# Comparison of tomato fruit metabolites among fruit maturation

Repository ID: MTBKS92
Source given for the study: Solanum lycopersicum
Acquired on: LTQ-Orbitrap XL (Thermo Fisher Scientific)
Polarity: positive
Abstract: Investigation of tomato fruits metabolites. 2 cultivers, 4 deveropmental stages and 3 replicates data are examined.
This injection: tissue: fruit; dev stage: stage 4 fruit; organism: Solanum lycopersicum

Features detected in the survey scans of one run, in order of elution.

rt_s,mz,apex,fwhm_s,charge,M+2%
13,578.043,4.2e4,11,-,-
17,327.083,4.9e4,28,-,-
21,578.112,4.3e4,15,-,-
27,327.102,4.8e4,8,-,-
27,578.367,4.5e4,13,-,-
36,195.088,3.3e5,32,-,-
38,199.304,6.7e4,14,-,-
42,578.250,1.7e5,9,-,-
42,255.939,9.8e4,5,-,-
42,578.341,7.7e4,5,-,-
43,284.047,6.0e5,6,1,36
43,269.949,6.0e5,5,-,-
43,129.020,5.3e5,6,-,-
43,383.929,5.3e5,5,-,-
43,423.955,5.0e5,5,-,-
43,270.945,5.0e5,5,1,-
43,123.040,4.8e5,6,-,-
43,147.050,4.7e5,6,-,-
43,309.974,3.7e5,5,-,-
43,337.969,3.4e5,5,-,-
43,115.988,3.3e5,6,-,-
43,245.018,3.3e5,5,-,-
43,244.021,3.3e5,5,-,-
43,412.921,3.1e5,5,-,-
43,249.045,3.1e5,7,-,-
43,296.943,3.0e5,5,1,40
43,130.965,2.8e5,7,-,-
43,199.297,2.7e5,5,-,-
43,218.984,2.6e5,5,-,-
43,261.031,2.6e5,5,-,-
43,498.906,2.3e5,5,-,-
43,189.097,2.2e5,6,-,-
43,187.082,2.2e5,7,-,-
43,496.909,2.0e5,5,-,-
43,216.951,2.0e5,5,-,-
43,258.998,1.8e5,5,-,-
43,228.968,1.7e5,5,-,-
43,145.017,1.5e5,6,-,-
43,286.958,1.5e5,5,1,-
43,312.920,1.5e5,5,-,-
43,102.970,1.3e5,6,-,-
43,143.050,1.3e5,5,-,-
43,197.041,1.2e5,8,-,-
43,311.972,1.2e5,5,-,-
43,186.044,1.2e5,5,-,-
43,314.953,1.1e5,5,-,-
43,143.997,1.1e5,5,-,-
43,386.923,1.1e5,5,-,-
43,190.038,1.0e5,14,-,-
43,199.293,9.6e4,7,-,-
43,578.174,9.4e4,6,-,-
43,578.189,9.2e4,3,-,-
43,257.977,9.2e4,6,-,-
43,124.041,8.7e4,6,-,-
43,190.030,8.7e4,14,-,-
43,346.957,8.1e4,7,-,-
43,186.957,6.9e4,5,-,-
43,124.024,6.6e4,5,-,-
43,794.010,6.4e4,9,-,-
43,199.288,4.3e4,7,-,-
45,169.046,5.9e5,7,-,-
45,171.992,5.5e5,6,-,-
45,175.045,5.0e5,6,-,-
45,116.985,3.6e5,6,-,-
45,122.537,3.5e5,6,-,-
45,160.993,2.6e5,6,-,-
45,327.095,2.3e5,6,-,-
45,327.089,2.3e5,6,-,-
45,113.532,2.2e5,6,-,-
45,102.034,2.2e5,6,-,-
45,231.035,2.1e5,6,-,-
45,111.006,2.0e5,5,-,-
45,263.933,1.8e5,5,-,-
45,107.001,1.8e5,6,-,-
45,213.024,1.8e5,5,-,-
45,190.077,1.5e5,7,-,-
45,127.039,1.5e5,4,-,-
45,578.207,1.5e5,6,-,-
45,578.376,1.3e5,10,-,-
45,106.004,1.3e5,6,-,-
45,174.025,1.2e5,6,-,-
45,578.140,1.2e5,7,-,-
45,151.028,1.0e5,6,-,-
45,190.084,1.0e5,14,-,-
45,578.155,9.7e4,10,-,-
45,140.962,9.1e4,7,-,-
45,149.953,8.9e4,6,-,-
45,151.043,8.9e4,6,-,-
45,578.314,8.8e4,5,-,-
45,190.097,7.6e4,9,-,-
45,188.077,7.5e4,5,-,-
45,578.443,6.9e4,6,-,-
45,199.313,6.5e4,10,-,-
45,199.381,6.5e4,7,-,-
45,125.038,6.4e4,6,-,-
45,190.012,4.0e4,12,-,-
45,199.277,4.0e4,11,-,-
46,578.090,1.6e5,12,-,-
46,112.112,1.0e5,9,-,-
46,578.023,9.4e4,11,-,-
46,577.986,7.6e4,8,-,-
47,112.087,5.9e5,8,-,-
47,129.139,3.4e5,10,-,-
47,110.071,3.3e5,11,-,-
47,225.052,9.5e4,5,-,-
48,273.136,2.8e5,6,-,-
48,234.181,1.8e5,6,-,-
48,429.240,1.3e5,6,-,-
49,225.970,4.0e5,4,-,-
49,270.962,1.8e5,7,-,-
49,359.904,7.1e4,6,-,-
51,169.020,3.0e5,5,-,-
51,168.025,2.5e5,5,-,-
51,173.015,1.3e5,5,-,-
51,158.092,1.0e5,4,-,-
51,157.108,8.8e4,5,-,-
51,578.038,6.5e4,14,-,-
52,189.135,4.3e5,4,-,-
52,327.108,2.5e5,14,-,-
52,105.068,1.5e5,5,-,-
52,578.232,1.3e5,18,-,-
53,160.097,4.4e5,10,-,-
53,446.187,3.2e5,5,-,-
53,118.086,2.3e5,4,-,-
53,266.123,2.3e5,7,-,-
53,543.132,2.0e5,8,-,-
53,184.073,1.7e5,17,-,-
53,578.372,1.4e5,20,-,-
53,279.048,1.0e5,9,-,-
53,457.059,7.8e4,16,-,-
53,199.219,7.6e4,29,-,-
55,129.066,5.2e5,5,-,-
55,203.150,4.5e5,5,-,-
55,161.092,3.7e5,5,-,-
55,134.081,3.7e5,5,-,-
55,286.092,3.4e5,4,-,-
55,260.053,3.0e5,4,-,-
55,489.193,2.7e5,5,-,-
55,157.061,2.6e5,6,-,-
55,476.161,2.2e5,17,-,-
55,578.450,1.9e5,9,-,-
55,176.103,1.8e5,14,-,-
55,351.069,1.6e5,8,-,-
55,327.120,1.3e5,6,-,-
55,578.467,1.1e5,22,-,-
55,191.103,1.1e5,9,-,-
55,159.076,1.0e5,12,-,-
55,309.129,9.4e4,11,-,-
56,106.050,5.6e5,5,-,-
56,277.103,5.4e5,5,-,-
56,310.113,5.3e5,4,-,-
56,170.081,5.0e5,4,-,-
56,124.039,4.9e5,4,-,-
56,122.027,4.4e5,9,-,-
56,386.026,3.4e5,9,-,-
56,199.301,3.1e5,10,-,-
56,346.047,3.0e5,9,-,-
56,578.275,2.4e5,13,-,-
56,573.106,2.4e5,5,-,-
56,121.012,2.3e5,4,-,-
56,144.066,2.2e5,8,-,-
56,361.053,2.1e5,5,-,-
56,332.134,2.0e5,6,-,-
56,190.048,1.8e5,17,-,-
56,578.321,1.6e5,9,-,-
56,190.078,1.6e5,12,-,-
56,204.087,1.5e5,24,-,-
56,190.040,1.4e5,20,-,-
56,578.298,1.3e5,30,-,-
56,578.214,1.3e5,14,-,-
56,472.246,1.3e5,23,-,-
56,578.351,1.2e5,18,-,-
56,190.081,1.2e5,21,-,-
56,190.036,1.1e5,31,-,-
56,190.089,1.0e5,20,-,-
56,680.034,9.7e4,10,-,-
56,276.119,9.6e4,18,-,-
56,136.062,9.4e4,10,-,-
56,616.010,8.2e4,11,-,-
56,346.957,8.1e4,12,-,-
56,198.506,7.8e4,17,-,-
56,199.319,7.6e4,10,-,-
56,330.093,6.2e4,9,-,-
56,794.009,6.2e4,10,-,-
56,190.106,5.9e4,15,-,-
56,189.987,5.8e4,17,-,-
56,190.003,4.7e4,24,-,-
56,199.278,4.7e4,15,-,-
57,193.034,4.4e5,4,-,-
57,151.062,4.2e5,6,-,-
57,163.060,3.8e5,28,-,-
57,152.054,3.7e5,6,-,-
57,284.099,3.6e5,5,-,-
57,179.049,2.8e5,6,-,-
57,149.058,2.1e5,11,-,-
57,190.057,1.8e5,21,-,-
57,131.047,1.8e5,9,-,-
57,578.054,1.7e5,9,3,-
57,190.052,1.7e5,18,-,-
57,190.065,1.7e5,20,-,-
57,215.016,1.7e5,8,-,-
57,190.068,1.6e5,21,-,-
57,578.427,1.5e5,12,-,-
57,330.059,1.3e5,6,-,-
57,256.129,1.2e5,5,-,-
57,135.028,1.1e5,7,-,-
57,322.055,1.1e5,11,-,-
57,578.398,1.0e5,10,-,-
57,190.028,1.0e5,16,-,-
57,578.513,9.9e4,11,-,-
57,158.081,8.0e4,17,-,-
57,182.956,8.0e4,14,-,-
57,190.020,6.9e4,16,-,-
57,190.016,6.5e4,14,-,-
57,797.200,6.3e4,28,-,-
57,199.316,6.3e4,20,-,-
59,101.071,4.4e5,13,-,-
59,327.101,2.7e5,10,-,-
59,138.091,2.2e5,5,-,-
59,407.031,2.1e5,5,-,-
59,119.049,1.9e5,4,-,-
59,578.335,1.8e5,13,-,-
59,190.060,1.8e5,20,-,-
59,123.044,1.6e5,5,-,-
59,578.360,1.6e5,10,-,-
59,190.072,1.5e5,22,-,-
59,131.034,1.3e5,13,-,-
59,190.033,1.1e5,27,-,-
59,190.085,1.1e5,22,-,-
59,524.197,1.0e5,7,-,-
59,190.024,8.9e4,16,-,-
59,578.266,8.7e4,15,-,-
59,142.086,6.8e4,11,-,-
59,190.100,6.5e4,27,-,-
59,199.283,6.3e4,20,-,-
59,198.493,6.1e4,13,-,-
59,190.008,4.5e4,18,-,-
60,498.929,2.3e5,8,-,-
60,690.956,2.3e5,5,-,-
60,164.092,1.8e5,7,-,-
60,190.044,1.4e5,20,-,-
60,129.055,1.2e5,28,-,-
60,198.501,9.2e4,22,-,-
60,578.161,8.3e4,10,-,-
60,190.093,8.2e4,21,-,-
60,335.793,5.2e4,14,-,-
60,524.109,4.5e4,10,-,-
60,190.127,4.4e4,14,-,-
61,578.488,1.3e5,10,-,-
61,578.255,1.2e5,8,-,-
61,152.071,8.5e4,15,-,-
61,444.987,5.9e4,9,-,-
61,199.311,5.6e4,16,-,-
61,554.084,5.0e4,12,-,-
62,148.063,3.7e5,14,-,-
62,395.067,2.3e5,15,-,-
62,150.065,2.1e5,7,-,-
62,587.094,1.6e5,14,-,-
62,327.086,1.1e5,6,-,-
62,199.291,9.4e4,19,-,-
62,578.171,9.1e4,14,-,-
62,578.124,7.3e4,5,-,-
62,199.378,5.5e4,12,-,-
62,199.215,5.5e4,19,-,-
63,147.079,3.2e5,17,-,-
63,199.298,2.2e5,21,-,-
63,578.561,9.2e4,9,-,-
63,198.498,7.3e4,21,-,-
63,148.052,6.7e4,10,-,-
63,578.589,5.4e4,8,-,-
64,127.039,4.4e5,12,-,-
64,176.092,2.0e5,15,-,-
64,327.096,1.8e5,8,-,-
64,304.150,6.5e4,10,-,-
64,557.120,6.5e4,12,-,-
64,793.995,5.1e4,10,-,-
64,399.145,4.7e4,6,-,-
65,575.131,8.0e4,15,-,-
65,578.499,7.8e4,18,-,-
65,140.071,4.6e4,5,-,-
67,226.011,3.4e5,8,-,-
67,199.295,1.7e5,20,-,-
67,230.986,7.0e4,8,-,-
67,230.997,5.5e4,8,-,-
67,326.072,5.2e4,9,-,-
67,309.004,4.3e4,28,-,-
67,680.039,4.3e4,7,-,-
67,289.092,4.0e4,13,-,-
68,360.150,1.9e5,15,-,-
68,103.058,1.2e5,5,-,-
68,122.537,6.2e4,14,-,-
68,460.202,5.3e4,13,-,-
68,424.145,4.8e4,6,-,-
69,474.218,1.5e5,13,-,-
69,111.044,9.6e4,29,-,-
69,335.074,6.1e4,10,-,-
69,221.025,4.1e4,7,-,-
70,127.039,5.6e5,8,-,-
70,325.113,1.8e5,13,-,-
70,578.458,7.6e4,10,-,-
70,343.123,7.1e4,11,-,-
70,578.382,6.9e4,8,-,-
71,340.124,8.7e4,7,-,-
71,146.053,6.9e4,23,-,-
71,472.096,6.5e4,8,-,-
72,101.060,1.7e5,22,-,-
72,362.999,1.0e5,7,-,-
72,555.026,4.6e4,5,-,-
72,227.128,4.3e4,16,-,-
74,177.039,3.9e5,7,-,-
74,180.087,3.2e5,17,-,-
74,198.097,2.2e5,15,-,-
74,325.043,1.5e5,7,-,-
74,141.018,1.4e5,7,-,-
74,427.017,5.8e4,13,-,-
74,315.059,5.7e4,5,-,-
74,103.095,5.3e4,20,-,-
75,187.097,5.1e4,16,-,-
75,157.086,4.5e4,13,-,-
75,578.412,4.3e4,8,-,-
76,127.039,5.6e5,58,1,-
76,195.088,2.6e5,16,-,-
76,386.026,2.3e5,6,-,-
76,407.031,2.0e5,11,-,-
76,256.082,1.8e5,7,-,-
76,327.093,1.3e5,8,-,-
76,292.103,1.0e5,11,-,-
76,578.480,5.3e4,15,-,-
76,153.127,5.2e4,15,-,-
76,117.055,4.0e4,12,-,-
77,157.013,5.2e5,5,-,-
77,189.123,4.9e5,5,1,-
77,124.039,4.8e5,6,-,-
77,136.062,3.6e5,8,-,-
77,139.003,2.9e5,7,-,-
77,332.134,2.7e5,3,-,-
77,664.117,2.0e5,5,-,-
77,162.022,1.9e5,3,-,-
77,349.067,1.7e5,3,-,-
77,282.082,1.1e5,5,-,-
77,238.092,1.0e5,6,-,-
77,344.134,1.0e5,5,-,-
77,578.171,1.0e5,7,-,-
77,168.066,9.2e4,7,-,-
77,536.161,9.0e4,5,-,-
77,349.135,7.1e4,7,-,-
77,222.097,6.3e4,8,-,-
77,324.059,5.8e4,9,-,-
77,109.028,5.8e4,23,-,-
77,218.102,5.6e4,6,-,-
77,113.023,4.8e4,12,-,-
77,658.151,4.8e4,9,-,-
77,346.956,4.2e4,27,-,-
78,364.065,3.8e5,8,-,-
78,152.071,2.8e5,5,-,-
78,402.088,2.5e5,5,-,-
78,274.092,2.1e5,6,-,-
78,321.093,2.0e5,5,-,-
78,154.086,2.0e5,5,-,-
78,256.129,1.7e5,5,-,-
78,250.038,1.5e5,5,-,-
78,282.120,1.4e5,5,-,-
78,123.055,1.1e5,26,-,-
78,126.066,1.0e5,6,-,-
78,263.087,9.3e4,8,-,-
78,372.113,8.5e4,5,-,-
78,337.077,6.8e4,5,-,-
78,142.050,4.3e4,19,-,-
78,220.060,4.0e4,12,-,-
79,215.016,2.6e5,8,-,-
79,615.035,1.4e5,7,-,-
79,423.017,1.4e5,12,-,-
79,188.092,1.3e5,8,-,-
79,174.076,5.3e4,5,-,-
81,261.144,2.1e5,8,-,-
81,438.981,2.0e5,9,-,-
81,152.057,1.7e5,10,-,-
81,236.176,9.9e4,5,-,-
81,198.498,7.4e4,20,-,-
81,568.023,6.6e4,5,-,-
81,192.066,4.1e4,13,-,-
82,194.085,3.2e5,6,-,-
82,409.019,2.1e5,13,-,-
82,315.048,1.9e5,7,-,-
82,578.282,9.6e4,21,-,-
82,268.946,7.1e4,14,-,-
82,338.075,6.9e4,7,-,-
82,314.144,6.8e4,6,-,-
82,578.371,6.5e4,5,-,-
82,183.102,5.6e4,18,-,-
83,245.077,5.4e5,6,-,-
83,437.104,1.4e5,5,-,-
83,177.058,1.3e5,5,-,-
83,126.055,1.3e5,85,-,-
83,258.108,9.4e4,5,-,-
83,143.034,8.7e4,28,-,-
83,166.072,6.5e4,5,-,-
84,199.294,1.9e5,10,-,-
84,474.218,1.3e5,7,-,-
84,221.092,1.3e5,7,-,-
